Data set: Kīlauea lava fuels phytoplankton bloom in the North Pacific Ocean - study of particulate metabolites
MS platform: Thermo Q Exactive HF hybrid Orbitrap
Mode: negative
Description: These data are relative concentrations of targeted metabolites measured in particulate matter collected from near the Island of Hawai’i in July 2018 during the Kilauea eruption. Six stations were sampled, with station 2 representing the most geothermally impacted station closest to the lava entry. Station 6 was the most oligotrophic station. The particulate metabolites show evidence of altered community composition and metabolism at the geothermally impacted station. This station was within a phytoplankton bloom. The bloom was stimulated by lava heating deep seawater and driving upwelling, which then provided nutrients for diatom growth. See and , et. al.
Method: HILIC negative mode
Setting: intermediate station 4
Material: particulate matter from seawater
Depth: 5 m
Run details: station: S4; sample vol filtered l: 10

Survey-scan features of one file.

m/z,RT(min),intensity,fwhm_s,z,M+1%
207.9532,12.93,1.2e5,41,-,-
60.9789,12.93,9.4e4,8,-,-
214.0801,12.95,2.1e5,41,-,-
85.0283,12.97,8.3e4,30,-,-
161.9794,12.98,1.0e5,39,-,-
60.9669,13.00,1.3e5,6,-,-
114.9352,13.03,2.9e5,6,-,-
157.9973,13.04,7.5e4,7,-,-
301.1638,13.04,5.1e4,7,-,-
150.9497,13.07,2.4e5,48,-,-
102.0266,13.07,1.4e5,7,-,-
503.1628,13.07,1.2e5,28,-,-
135.9818,13.07,1.1e5,72,-,-
161.0237,13.07,1.1e5,6,-,-
194.9697,13.07,4.8e4,7,-,-
120.0372,13.09,1.4e5,7,-,-
61.0093,13.09,1.1e5,29,-,-
99.0076,13.09,7.6e4,6,-,-
312.3980,13.09,6.4e4,9,-,-
61.0025,13.10,2.9e5,6,-,-
171.0058,13.10,7.2e4,9,-,-
606.0758,13.12,1.1e5,7,-,-
138.0188,13.12,7.1e4,38,-,-
147.0291,13.13,2.2e5,13,-,-
60.9567,13.13,2.0e5,67,-,-
130.9827,13.13,1.1e5,59,-,-
421.0763,13.15,1.6e5,11,-,-
111.0189,13.15,6.1e4,20,-,-
114.9352,13.16,3.0e5,15,-,-
323.0292,13.19,2.3e5,11,-,-
180.8125,13.21,6.8e4,46,-,-
132.0559,13.23,1.9e5,3,-,-
109.0397,13.23,1.6e5,4,-,-
118.0404,13.23,6.9e4,13,-,-
167.9966,13.24,1.7e5,7,-,-
199.1700,13.24,7.9e4,42,-,-
103.0390,13.24,7.5e4,18,-,-
117.9277,13.26,1.4e5,6,-,-
146.0450,13.26,1.0e5,15,-,-
115.0027,13.26,9.6e4,13,-,-
276.9887,13.27,2.4e5,8,-,-
101.0233,13.29,2.6e5,10,-,-
127.8964,13.29,1.9e5,21,-,-
60.9668,13.29,1.5e5,17,-,-
205.0353,13.29,1.2e5,9,-,-
219.0360,13.29,1.1e5,9,-,-
233.1546,13.29,7.1e4,6,-,-
114.9352,13.30,3.6e5,19,-,-
179.0556,13.30,3.3e5,9,-,-
61.0170,13.30,1.3e5,11,-,-
60.9741,13.30,1.1e5,25,-,-
270.0662,13.30,1.1e5,68,-,-
263.9121,13.30,7.0e4,6,-,-
161.0449,13.32,1.2e5,10,-,-
138.0187,13.32,7.7e4,12,-,-
61.0271,13.33,1.7e5,33,-,-
89.0232,13.35,7.5e4,5,-,-
174.9406,13.36,1.5e5,122,-,-
107.0352,13.36,1.3e5,8,-,-
284.2681,13.36,9.8e4,112,-,-
87.0076,13.36,8.0e4,21,-,-
150.9586,13.39,1.6e5,27,-,-
115.0391,13.39,1.4e5,52,-,-
61.0090,13.39,1.0e5,12,-,-
129.0548,13.39,7.2e4,6,-,-
157.9973,13.41,6.3e4,6,-,-
129.0911,13.42,9.1e4,82,-,-
85.0284,13.44,7.9e4,4,-,-
60.9743,13.45,1.1e5,5,-,-
228.0701,13.45,9.8e4,51,-,-
112.9983,13.45,5.0e4,13,-,-
61.0092,13.47,8.9e4,18,-,-
231.0489,13.47,8.1e4,6,-,-
112.9845,13.47,7.4e4,7,-,-
175.0307,13.49,5.3e4,6,-,-
60.8693,13.50,2.6e5,8,-,-
170.9962,13.50,4.6e4,9,-,-
61.0272,13.52,1.9e5,12,-,-
60.9669,13.53,1.4e5,18,-,-
76.9969,13.53,6.2e4,12,-,-
226.0542,13.55,3.0e5,193,-,-
91.0210,13.55,1.8e5,61,-,-
351.0417,13.55,9.1e4,10,-,-
218.9699,13.55,6.2e4,12,-,-
348.8812,13.56,8.1e4,17,-,-
112.9846,13.58,8.4e4,16,-,-
157.0864,13.58,4.8e4,5,-,-
103.9885,13.59,1.7e5,21,-,-
151.9505,13.59,8.1e4,25,-,-
223.7980,13.59,7.1e4,22,-,-
122.9509,13.59,6.8e4,6,-,-
115.0754,13.61,2.5e5,198,-,-
114.9352,13.64,3.4e5,6,-,-
115.0026,13.64,1.1e5,12,-,-
60.8694,13.65,2.6e5,9,-,-
270.0662,13.65,8.6e4,56,-,-
109.9411,13.65,3.8e4,10,-,-
83.0240,13.67,3.4e5,5,-,-
118.0402,13.67,1.1e5,16,-,-
98.0237,13.67,8.6e4,10,-,-
121.0285,13.70,3.3e5,11,-,-
61.0170,13.70,1.5e5,19,-,-
138.0188,13.70,1.0e5,49,-,-
264.9432,13.70,1.0e5,56,-,-
117.9277,13.73,5.8e4,6,-,-
284.2680,13.76,1.0e5,10,-,-
122.9510,13.76,6.8e4,5,-,-
348.8812,13.78,7.3e4,7,-,-
181.0138,13.79,9.0e4,9,-,-
171.1384,13.81,1.0e5,44,-,-
133.0172,13.81,9.0e4,6,-,-
228.9272,13.81,7.4e4,8,-,-
251.9215,13.81,5.5e4,10,-,-
114.9352,13.82,3.5e5,13,-,-
60.9566,13.82,2.0e5,9,-,-
250.9225,13.82,7.1e4,9,-,-
157.0003,13.84,6.3e4,7,-,-
354.8827,13.84,5.5e4,6,-,-
61.0091,13.85,1.3e5,14,-,-
151.9505,13.85,7.0e4,10,-,-
61.0169,13.87,1.5e5,6,-,-
311.8975,13.87,8.9e4,18,-,-
89.0233,13.88,7.2e4,27,-,-
172.9573,13.90,8.3e4,28,-,-
61.0270,13.91,2.1e5,39,-,-
227.7402,13.91,1.1e5,6,-,-
60.9669,13.91,8.8e4,5,-,-
158.0076,13.93,2.4e5,38,-,-
210.0593,13.93,2.2e5,34,-,-
212.8346,13.93,1.0e5,37,-,-
61.0040,13.93,1.0e5,8,-,-
218.9698,13.93,9.4e4,24,-,-
313.8972,13.93,6.4e4,6,-,-
92.0495,13.94,1.6e5,28,-,-
91.0291,13.96,8.6e4,8,-,-
161.9793,13.96,6.2e4,14,-,-
60.9566,13.97,1.8e5,22,-,-
107.0353,13.99,3.7e5,7,-,-
214.0806,13.99,2.4e5,57,-,-
132.0558,13.99,2.3e5,5,-,-
118.0402,13.99,9.6e4,7,-,-
283.6297,13.99,8.3e4,166,-,-
87.0076,13.99,7.8e4,22,-,-
211.2818,14.02,5.9e4,9,-,-
193.9730,14.04,6.9e4,7,-,-
93.0335,14.05,2.3e5,92,-,-
118.9653,14.05,1.7e5,75,-,-
198.9677,14.05,1.0e5,6,-,-
129.0548,14.05,6.5e4,15,-,-
110.9335,14.07,7.7e4,16,-,-
101.0597,14.08,1.4e5,73,-,-
222.9300,14.08,1.4e5,28,-,-
104.9852,14.08,1.3e5,28,-,-
560.8767,14.08,1.3e5,17,-,-
190.9183,14.08,1.1e5,121,-,-
112.9846,14.08,7.6e4,14,-,-
148.1123,14.08,6.6e4,15,-,-
60.9670,14.10,1.5e5,7,-,-
140.9647,14.10,1.3e5,57,-,-
61.0091,14.10,1.1e5,35,-,-
311.8979,14.13,6.8e4,16,-,-
136.9786,14.13,5.0e4,8,-,-
250.9631,14.14,6.0e4,8,-,-
134.8938,14.14,5.6e4,9,-,-
83.0239,14.16,3.0e5,4,-,-
109.0397,14.16,2.3e5,4,-,-
149.9619,14.16,1.7e5,29,-,-
324.0402,14.16,6.2e4,6,-,-
305.8971,14.19,8.3e4,11,-,-
199.1700,14.20,8.8e4,44,-,-
283.6375,14.20,8.7e4,178,-,-
63.9996,14.20,7.8e4,8,-,-
169.0976,14.20,5.5e4,6,-,-
87.0076,14.22,7.7e4,11,-,-
214.0800,14.24,2.6e5,22,-,-
105.9349,14.24,7.3e4,21,-,-
135.9442,14.25,3.6e5,91,-,-
116.9335,14.25,1.9e5,132,-,-
94.9631,14.25,1.3e5,105,-,-
194.9056,14.25,7.8e4,20,-,-
160.9786,14.27,2.6e5,78,-,-
141.0006,14.27,1.7e5,41,-,-
211.2816,14.27,7.0e4,5,-,-
109.0397,14.28,1.1e5,5,-,-
110.9335,14.28,6.9e4,12,-,-
191.9753,14.30,2.1e5,124,-,-
164.9388,14.31,1.1e5,26,-,-
162.9762,14.31,9.0e4,13,-,-
135.9818,14.31,8.9e4,13,-,-
60.9793,14.33,9.4e4,28,-,-
133.0174,14.33,9.3e4,39,-,-
264.9433,14.33,9.1e4,11,-,-
161.9795,14.33,8.3e4,11,-,-
114.9352,14.34,3.5e5,23,-,-
223.0458,14.34,2.1e5,7,-,-
136.8622,14.34,5.5e4,15,-,-
61.0018,14.36,2.5e5,11,-,-
87.0440,14.36,1.9e5,125,-,-
176.9563,14.36,1.8e5,15,-,-
103.0390,14.36,9.4e4,14,-,-
146.0451,14.36,8.7e4,9,-,-
306.8968,14.36,6.6e4,8,-,-
84.0079,14.36,6.0e4,6,-,-
214.0809,14.37,2.0e5,12,-,-
117.0183,14.37,6.1e4,5,-,-
116.9275,14.39,3.4e5,12,-,-
227.7350,14.40,1.1e5,8,-,-
560.8768,14.40,8.8e4,7,-,-
172.9574,14.40,7.0e4,15,-,-
256.2367,14.42,7.3e4,11,-,-
367.0365,14.45,3.4e5,12,-,-
61.0098,14.45,1.2e5,13,-,-
228.0701,14.45,8.0e4,5,-,-
233.1545,14.45,6.5e4,11,-,-
180.9122,14.51,2.5e5,6,-,-
536.7638,14.57,3.3e5,4,-,-
194.8769,14.64,3.2e5,10,-,-
96.9846,14.67,3.6e5,11,-,-
294.8910,14.67,3.1e5,5,-,-
180.9120,14.71,2.3e5,7,-,-
61.0268,14.72,2.6e5,25,-,-
332.8469,14.78,2.3e5,14,-,-
97.0490,14.79,2.8e5,12,-,-
78.9177,14.81,3.5e5,5,-,-
213.0732,14.81,3.3e5,5,-,-
143.1069,14.84,2.2e5,8,-,-
210.0593,14.86,3.6e5,7,-,-
254.8710,14.86,2.6e5,5,-,-
434.8160,14.87,2.9e5,20,-,-
141.0006,14.87,2.3e5,23,-,-
156.9959,14.89,2.3e5,9,-,-
234.8703,14.92,2.1e5,19,-,-
93.0334,14.95,3.2e5,26,-,-
61.0169,14.96,2.6e5,11,-,-
170.8832,14.98,2.6e5,16,-,-
154.9128,14.98,2.1e5,15,-,-
227.7392,14.99,2.5e5,16,-,-
254.8708,14.99,2.5e5,15,-,-
171.1383,15.02,1.6e5,11,-,-
176.9329,15.02,1.3e5,6,-,-
220.8898,15.02,1.3e5,9,-,-
337.8351,15.04,1.9e5,11,-,-
238.8793,15.05,1.4e5,15,-,-
214.0804,15.07,3.1e5,54,-,-
333.8390,15.07,2.3e5,11,-,-
274.8879,15.07,1.9e5,14,-,-
560.8769,15.07,1.4e5,29,-,-
97.0472,15.10,1.6e5,5,-,-
338.8311,15.11,3.3e5,18,-,-
259.8398,15.11,2.5e5,10,-,-
127.8963,15.11,1.6e5,29,-,-
96.9225,15.11,1.4e5,5,-,-
156.9026,15.13,3.3e5,24,-,-
352.8119,15.14,3.1e5,24,-,-
139.9358,15.14,9.8e4,8,-,-
132.0558,15.16,1.7e5,10,-,-
249.9706,15.16,1.4e5,25,-,-
237.1247,15.16,1.4e5,51,-,-
61.0095,15.16,1.3e5,6,-,-
97.9650,15.16,1.1e5,7,-,-
503.7575,15.19,1.2e5,9,-,-
116.9335,15.20,2.3e5,22,-,-
61.0270,15.20,2.0e5,50,-,-
227.7347,15.20,1.3e5,45,-,-
91.0291,15.22,9.5e4,12,-,-
156.9262,15.22,7.7e4,13,-,-
334.8369,15.23,9.1e4,11,-,-
60.9666,15.25,1.6e5,8,-,-
175.9364,15.25,1.5e5,8,-,-
393.8064,15.25,1.3e5,6,-,-
95.9791,15.25,1.2e5,110,-,-
176.9329,15.26,1.5e5,13,-,-
563.7269,15.26,1.5e5,10,-,-
218.9444,15.26,1.3e5,6,-,-
61.0026,15.28,2.2e5,10,-,-
61.0360,15.28,2.0e5,5,-,-
191.0193,15.28,1.1e5,11,-,-
61.0090,15.30,1.2e5,12,-,-
134.8643,15.30,8.2e4,19,-,-
252.9150,15.31,1.9e5,9,-,-
277.8647,15.31,6.9e4,7,-,-
345.8223,15.33,8.3e4,5,-,-
287.8504,15.36,1.1e5,26,-,-
338.8317,15.37,8.6e4,16,-,-
94.9560,15.40,1.5e5,30,-,-
61.0098,15.40,1.2e5,19,-,-
108.9364,15.42,1.5e5,65,-,-
61.0038,15.42,1.3e5,10,-,-
117.0184,15.42,1.3e5,53,-,-
138.0190,15.42,8.6e4,7,-,-
277.8653,15.42,8.1e4,4,-,-
112.9847,15.42,7.9e4,6,-,-
199.1702,15.43,7.0e4,9,-,-
254.9189,15.47,7.2e4,17,-,-
85.0284,15.47,6.8e4,13,-,-
61.0360,15.48,1.9e5,12,-,-
120.9538,15.48,9.9e4,53,-,-
121.0435,15.48,9.7e4,25,-,-
150.9497,15.48,9.2e4,94,-,-
284.2684,15.48,7.2e4,23,-,-
60.9667,15.50,2.0e5,7,-,-
61.0273,15.51,2.4e5,15,-,-
196.9277,15.51,1.6e5,40,-,-
276.8663,15.51,1.0e5,17,-,-
247.8716,15.51,9.6e4,24,-,-
385.8186,15.51,7.2e4,12,-,-
60.8695,15.53,3.6e5,6,-,-
212.8345,15.53,1.1e5,19,-,-
350.8677,15.53,1.0e5,21,-,-
93.9596,15.53,6.6e4,10,-,-
165.0187,15.54,1.1e5,50,-,-
134.9597,15.54,9.0e4,12,-,-
140.9646,15.59,7.8e4,4,-,-
76.9968,15.59,5.9e4,7,-,-
210.0594,15.62,2.1e5,51,-,-
121.0510,15.62,9.4e4,8,-,-
92.0243,15.62,7.4e4,12,-,-
194.9306,15.63,3.5e5,54,-,-
88.9869,15.66,3.0e5,18,-,-
128.9671,15.66,1.9e5,16,-,-
212.8344,15.71,6.1e4,6,-,-
91.0290,15.73,1.6e5,17,-,-
110.0349,15.73,8.9e4,7,-,-
60.9740,15.74,1.4e5,16,-,-
256.2366,15.74,1.1e5,15,-,-
117.9276,15.76,2.3e5,7,-,-
252.9214,15.76,1.7e5,82,-,-
60.9797,15.76,1.2e5,29,-,-
61.0090,15.76,1.1e5,16,-,-
162.9761,15.77,6.2e4,14,-,-
82.0287,15.79,1.1e5,14,-,-
61.0034,15.80,1.8e5,14,-,-
112.9846,15.80,7.0e4,18,-,-
212.8346,15.83,6.6e4,24,-,-
60.8695,15.85,3.7e5,9,-,-
61.0171,15.88,1.2e5,7,-,-
89.0233,15.88,7.1e4,25,-,-
60.9670,15.90,1.2e5,7,-,-
107.9331,15.90,7.0e4,15,-,-
87.0076,15.90,6.9e4,17,-,-
256.2364,15.93,7.5e4,8,-,-
156.8942,15.94,1.9e5,15,-,-
61.0042,15.94,1.3e5,8,-,-
254.9188,15.94,9.8e4,17,-,-
109.0397,15.96,3.1e5,5,-,-
91.0290,15.96,1.4e5,6,-,-
61.0095,15.96,8.9e4,7,-,-
98.0237,15.96,8.9e4,27,-,-
85.0283,15.96,7.4e4,8,-,-
239.8714,15.97,3.1e5,19,-,-
214.0817,15.97,2.1e5,11,-,-
284.2683,15.97,5.7e4,11,-,-
162.8928,15.99,2.4e5,15,-,-
161.8934,15.99,1.4e5,13,-,-
242.8732,16.01,3.1e5,16,-,-
236.8707,16.01,2.7e5,18,-,-
159.8932,16.01,2.2e5,11,-,-
143.9148,16.01,1.7e5,67,-,-
156.9958,16.01,7.9e4,11,-,-
60.8695,16.02,2.6e5,7,-,-
160.8920,16.02,1.9e5,13,-,-
164.8948,16.02,1.3e5,17,-,-
158.8924,16.02,1.1e5,16,-,-
61.0364,16.08,1.1e5,16,-,-
132.0558,16.12,1.3e5,16,-,-
87.0076,16.12,6.1e4,7,-,-
60.8694,16.13,3.5e5,8,-,-
386.0342,16.13,1.2e5,10,-,-
161.9793,16.13,7.5e4,9,-,-
135.9818,16.16,7.8e4,48,-,-
171.1384,16.19,1.3e5,58,-,-
140.9821,16.19,1.2e5,9,-,-
228.0701,16.19,1.1e5,118,-,-
270.0662,16.21,8.9e4,48,-,-
227.7346,16.22,1.3e5,25,-,-
60.9741,16.24,1.2e5,54,-,-
117.0397,16.25,1.5e5,74,-,-
100.9249,16.25,5.2e4,11,-,-
61.0021,16.27,3.6e5,6,-,-
134.8937,16.27,3.2e5,61,-,-
107.0352,16.27,3.1e5,10,-,-
268.8991,16.27,1.3e5,32,-,-
61.0108,16.27,1.2e5,14,-,-
98.0236,16.27,9.4e4,30,-,-
199.1699,16.27,7.6e4,48,-,-
118.9318,16.27,7.3e4,6,-,-
103.0390,16.27,5.2e4,8,-,-
156.9423,16.27,5.2e4,7,-,-
207.9531,16.29,8.4e4,20,-,-
61.0358,16.30,1.3e5,18,-,-
96.9764,16.32,9.0e4,7,-,-
89.0232,16.32,8.4e4,29,-,-
154.9054,16.32,6.2e4,7,-,-
152.9470,16.32,6.0e4,12,-,-
60.9669,16.33,1.1e5,24,-,-
129.0912,16.33,8.7e4,49,-,-
161.9794,16.35,7.5e4,11,-,-
60.8695,16.36,3.4e5,12,-,-
138.0188,16.36,7.3e4,7,-,-
166.0537,16.39,3.2e5,359,-,-
